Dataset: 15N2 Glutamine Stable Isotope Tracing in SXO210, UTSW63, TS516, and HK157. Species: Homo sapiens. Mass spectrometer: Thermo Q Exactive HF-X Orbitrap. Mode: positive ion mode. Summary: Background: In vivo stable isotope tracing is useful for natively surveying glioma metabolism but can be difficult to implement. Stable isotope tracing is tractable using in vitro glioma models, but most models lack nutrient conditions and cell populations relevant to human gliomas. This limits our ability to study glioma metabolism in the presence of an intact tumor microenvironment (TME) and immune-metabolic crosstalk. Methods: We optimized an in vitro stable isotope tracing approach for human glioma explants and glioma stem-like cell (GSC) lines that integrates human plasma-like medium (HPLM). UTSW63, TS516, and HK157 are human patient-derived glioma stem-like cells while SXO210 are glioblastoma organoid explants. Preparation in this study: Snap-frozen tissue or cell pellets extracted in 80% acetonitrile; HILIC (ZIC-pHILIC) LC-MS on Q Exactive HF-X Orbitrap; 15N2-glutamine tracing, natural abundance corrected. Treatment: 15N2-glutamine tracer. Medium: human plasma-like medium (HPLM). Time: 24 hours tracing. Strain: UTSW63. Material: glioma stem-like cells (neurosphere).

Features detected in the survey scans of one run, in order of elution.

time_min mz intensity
6.57 75.056 5.8e4
6.57 165.054 5.3e4
6.57 118.062 5.1e4
6.57 196.003 4.8e4
6.57 118.110 4.7e4
6.57 157.096 4.6e4
6.57 277.046 4.6e4
6.57 242.037 4.5e4
6.57 71.068 4.3e4
6.57 146.018 4.1e4
6.57 190.107 3.7e4
6.57 321.964 3.7e4
6.57 130.049 3.1e4
6.57 123.079 2.9e4
6.57 432.083 2.5e4
6.57 179.053 2.3e4
6.57 90.074 2.3e4
6.57 318.019 2.3e4
6.57 109.101 2.1e4
6.57 236.016 2.1e4
6.57 212.032 2.0e4
6.57 145.930 1.9e4
6.58 199.000 1.1e5
6.58 161.031 5.4e4
6.58 110.071 4.5e4
6.58 191.982 3.5e4
6.58 77.616 2.0e4
6.58 421.171 1.8e4
6.60 251.053 4.3e4
6.60 115.086 3.1e4
6.62 181.032 2.3e4
6.64 241.154 4.1e4
6.64 89.079 3.8e4
6.66 252.048 4.3e4
6.66 195.121 2.7e4
6.68 365.071 8.9e4
6.68 239.174 6.0e4
6.68 302.915 3.7e4
6.68 403.027 3.1e4
6.68 223.080 2.9e4
6.68 115.050 1.9e4
6.68 286.938 1.9e4
6.70 79.989 2.1e5
6.70 315.016 1.5e5
6.70 499.184 8.7e4
6.70 321.024 8.1e4
6.70 323.061 6.7e4
6.70 477.203 6.2e4
6.70 359.054 6.0e4
6.70 384.020 5.6e4
6.70 318.078 4.9e4
6.70 389.033 4.8e4
6.70 494.156 4.2e4
6.70 365.059 4.2e4
6.70 302.113 4.1e4
6.70 229.154 4.1e4
6.70 368.046 4.0e4
6.70 381.045 3.9e4
6.70 426.987 3.5e4
6.70 447.062 3.2e4
6.70 537.140 2.8e4
6.70 399.994 2.5e4
6.70 164.092 2.1e4
6.72 521.167 7.8e4
6.72 343.077 7.5e4
6.72 559.123 6.3e4
6.72 405.006 5.3e4
6.72 336.998 5.3e4
6.72 543.148 4.5e4
6.72 381.033 4.2e4
6.72 302.100 4.2e4
6.72 339.035 4.1e4
6.72 89.107 3.7e4
6.72 193.118 3.5e4
6.72 240.103 2.3e4
6.72 90.976 2.1e4
6.72 226.179 2.0e4
6.74 283.056 3.9e4
6.76 154.004 9.3e4
6.76 112.978 6.7e4
6.76 463.035 4.7e4
6.76 263.977 2.7e4
6.76 268.131 1.9e4
6.78 124.024 2.4e5
6.78 206.077 1.6e5
6.78 84.081 5.6e4
6.78 165.055 5.2e4
6.78 123.040 4.9e4
6.78 179.034 4.0e4
6.78 200.022 3.9e4
6.78 224.037 3.3e4
6.78 131.117 2.7e4
6.78 296.102 2.5e4
6.78 269.896 2.3e4
6.78 181.073 2.0e4
6.78 196.952 2.0e4
6.80 222.004 1.7e5
6.80 158.153 1.6e5
6.80 184.062 1.0e5
6.80 230.185 9.0e4
6.80 202.969 7.3e4
6.80 368.940 6.5e4
6.80 360.954 5.3e4
6.80 352.967 4.6e4
6.80 467.100 2.7e4
6.80 73.077 2.6e4
6.80 178.035 2.5e4
6.80 311.133 2.4e4
6.80 118.063 2.3e4
6.80 203.069 2.2e4
6.80 166.048 2.0e4
6.82 262.976 2.2e5
6.82 142.034 1.9e5
6.82 329.005 1.6e5
6.82 162.150 1.5e5
6.82 136.940 1.5e5
6.82 278.955 1.5e5
6.82 344.980 1.4e5
6.82 201.071 1.3e5
6.82 186.995 9.7e4
6.82 222.054 9.1e4
6.82 278.950 6.0e4
6.82 348.868 5.0e4
6.82 200.996 4.9e4
6.82 286.995 4.1e4
6.82 208.024 3.8e4
6.82 302.969 3.8e4
6.82 426.982 3.7e4
6.82 251.123 3.7e4
6.82 200.068 3.2e4
6.82 225.071 3.0e4
6.82 109.101 2.8e4
6.82 347.955 2.7e4
6.82 218.942 2.7e4
6.82 87.100 2.5e4
6.82 220.970 2.3e4
6.82 127.086 2.3e4
6.82 112.050 2.1e4
6.82 449.112 2.1e4
6.82 77.572 2.0e4
6.82 217.049 1.9e4
6.84 158.012 1.8e5
6.84 262.981 1.6e5
6.84 94.045 1.5e5
6.84 206.027 1.2e5
6.84 136.021 1.0e5
6.84 306.857 7.9e4
6.84 264.974 6.7e4
6.84 185.021 5.8e4
6.84 75.056 4.4e4
6.84 163.109 4.0e4
6.84 250.948 3.9e4
6.84 102.034 3.9e4
6.84 244.932 3.9e4
6.84 322.831 3.8e4
6.84 351.841 3.2e4
6.84 316.066 2.6e4
6.84 340.881 2.5e4
6.84 335.868 2.1e4
6.84 195.031 1.8e4
6.84 240.064 1.8e4
6.86 102.091 2.6e5
6.86 98.975 1.1e5
6.86 103.039 5.6e4
6.86 160.045 5.1e4
6.86 184.094 4.5e4
6.86 165.000 3.9e4
6.86 346.977 3.4e4
6.86 274.909 3.4e4
6.86 226.987 3.2e4
6.86 139.987 3.0e4
6.86 198.988 2.7e4
6.86 294.928 2.4e4
6.86 466.918 2.2e4
6.86 324.823 2.1e4
6.86 362.951 2.1e4
6.86 165.039 2.0e4
6.86 144.959 2.0e4
6.86 197.026 1.9e4
6.86 202.891 1.9e4
6.86 128.980 1.8e4
6.88 165.054 7.6e4
6.88 184.045 4.4e4
6.88 165.011 3.5e4
6.88 286.942 3.5e4
6.88 123.079 3.0e4
6.88 285.042 2.7e4
6.88 204.993 2.4e4
6.88 208.074 2.3e4
6.88 282.896 2.3e4
6.88 342.908 1.9e4
6.88 236.944 1.8e4
6.90 290.883 7.2e4
6.90 102.055 5.2e4
6.90 388.802 3.6e4
6.90 345.982 2.9e4
6.90 84.911 1.9e4
6.90 128.926 1.8e4
6.90 412.821 1.8e4
6.90 107.060 1.8e4
6.92 119.049 5.1e4
6.92 126.022 3.5e4
6.92 264.000 3.2e4
6.92 403.179 3.0e4
6.92 86.097 2.0e4
6.92 144.895 1.9e4
6.94 226.044 1.2e5
6.94 242.018 7.3e4
6.96 165.054 1.6e5
6.96 123.044 1.4e5
6.96 147.044 4.4e4
6.96 95.049 4.3e4
6.96 73.076 2.2e4
6.96 286.053 2.2e4
6.96 144.931 2.1e4
6.97 82.537 1.9e4
6.99 176.091 2.1e5
6.99 420.831 3.0e4
6.99 650.392 2.0e4
7.01 110.060 2.5e4
7.01 342.854 2.5e4
7.01 114.893 2.5e4
7.03 129.065 1.3e5
7.03 206.066 2.7e4
7.05 182.092 1.5e5
7.05 177.088 1.1e5
7.05 130.086 5.1e4
7.05 112.075 4.3e4
7.05 158.081 3.9e4
7.05 359.027 2.9e4
7.05 90.074 2.2e4
7.07 344.891 2.0e4
7.07 118.110 1.9e4
7.07 351.842 1.9e4
7.07 230.916 1.8e4
7.07 336.846 1.8e4
7.09 147.076 1.3e5
7.09 374.902 1.9e4
7.11 257.999 2.7e4
7.11 405.849 2.3e4
7.11 153.090 2.1e4
7.13 123.940 9.6e4
7.13 247.078 6.2e4
7.15 198.973 1.2e5
7.15 155.010 6.9e4
7.15 214.947 6.2e4
7.15 194.101 5.9e4
7.15 194.997 2.7e4
7.15 209.012 2.7e4
7.15 398.849 2.4e4
7.17 198.139 2.1e5
7.17 188.091 7.3e4
7.17 225.086 4.9e4
7.17 98.984 4.1e4
7.17 279.037 3.9e4
7.17 98.060 3.1e4
7.17 85.028 2.6e4
7.17 178.035 2.3e4
7.17 190.071 2.3e4
7.17 90.074 2.1e4
7.17 146.980 2.1e4
7.17 181.899 1.9e4
7.17 163.933 1.9e4
7.19 264.034 1.7e5
7.19 199.085 9.6e4
7.19 430.100 4.9e4
7.19 278.902 4.3e4
7.19 118.065 3.9e4
7.19 358.977 3.9e4
7.19 100.130 3.8e4
7.19 302.060 3.0e4
7.19 373.097 3.0e4
7.19 108.044 2.4e4
7.19 123.079 2.3e4
7.19 404.175 2.1e4
7.19 215.175 2.0e4
7.19 123.080 1.8e4
7.19 151.116 1.8e4
7.21 276.065 2.2e5
7.21 280.007 2.1e5
7.21 395.168 1.7e5
7.21 417.151 1.4e5
7.21 439.132 1.2e5
7.21 248.058 1.1e5
7.21 224.797 9.9e4
7.21 380.147 9.2e4
7.21 477.088 8.5e4
7.21 295.981 8.1e4
7.21 408.118 7.8e4
7.21 461.114 7.5e4
7.21 343.003 7.0e4
7.21 257.136 6.4e4
7.21 130.049 6.2e4
7.21 122.056 6.0e4
7.21 180.086 5.1e4
7.21 327.029 4.8e4
7.21 385.127 4.8e4
7.21 139.111 4.8e4
7.21 321.104 4.5e4
7.21 446.073 4.5e4
7.21 300.010 4.2e4
7.21 314.145 4.1e4
7.21 118.068 3.9e4
7.21 315.984 3.6e4
7.21 402.129 3.5e4
7.21 200.967 3.2e4
7.21 115.094 3.0e4
7.21 179.063 2.8e4
7.21 122.077 2.8e4
7.21 155.081 2.8e4
7.21 223.080 2.7e4
7.21 390.876 2.6e4
7.21 305.047 2.6e4
7.21 321.022 2.5e4
7.21 126.102 2.2e4
7.21 141.065 2.2e4
7.21 76.075 2.0e4
7.21 277.061 2.0e4
7.21 328.160 1.8e4
7.23 274.000 9.4e4
7.23 261.096 5.0e4
7.23 99.104 4.5e4
7.23 381.144 4.0e4
7.23 225.042 3.6e4
7.23 226.179 3.0e4
7.23 207.158 2.6e4
7.23 119.081 2.6e4
7.23 365.206 2.5e4
7.23 320.000 2.5e4
7.23 222.000 2.4e4
7.23 321.913 2.2e4
7.23 163.075 2.0e4
7.23 310.200 1.9e4
7.25 268.131 5.4e4
7.25 144.982 4.6e4
7.25 105.074 3.7e4
7.25 156.980 3.6e4
7.25 336.846 3.6e4
7.25 159.112 2.9e4
7.25 311.133 2.7e4
7.27 205.067 1.9e5
7.27 122.083 9.9e4
7.27 786.161 5.9e4
7.27 129.102 2.4e4
7.29 113.107 2.7e5
7.29 114.892 8.0e4
7.29 76.039 5.7e4
7.29 122.084 4.2e4
7.29 72.044 2.9e4
7.29 290.268 2.6e4
7.29 148.096 2.5e4
7.29 172.096 2.0e4
7.31 112.895 2.8e5
7.31 103.086 3.1e4
7.31 282.118 1.9e4
7.33 160.107 9.4e4
7.33 338.883 7.7e4
7.33 396.841 5.2e4
7.33 96.044 4.5e4
7.33 263.073 2.8e4
7.33 398.838 2.7e4
7.35 219.026 1.9e5
7.35 263.060 8.5e4
7.35 322.909 6.5e4
7.35 406.984 5.6e4
7.35 214.983 4.6e4
7.35 307.025 4.6e4
7.35 322.999 4.4e4
7.35 398.849 2.8e4
7.35 341.017 2.3e4
7.35 175.107 2.1e4
7.35 421.961 1.9e4
7.36 88.050 1.4e5
7.36 82.945 1.0e5
7.36 189.073 6.5e4
7.36 201.086 4.3e4
7.36 251.030 4.0e4
7.36 114.893 3.8e4
7.36 90.074 2.8e4
7.38 187.071 2.2e5
7.38 331.043 3.6e4
7.38 118.068 3.2e4
7.38 354.856 2.8e4
7.40 147.022 1.3e5
7.40 106.086 9.8e4
7.40 304.898 8.7e4
7.40 172.152 7.7e4
7.40 159.076 3.4e4
7.42 150.112 1.8e5
7.42 98.919 1.2e5
7.46 400.038 2.7e5
7.46 336.086 2.6e5
7.46 338.049 2.4e5
7.46 114.073 2.1e5
7.48 537.193 2.8e5
7.48 362.083 2.0e5
7.48 300.861 1.9e5
7.48 354.023 1.9e5
7.48 77.628 1.7e5
7.50 207.988 2.1e5
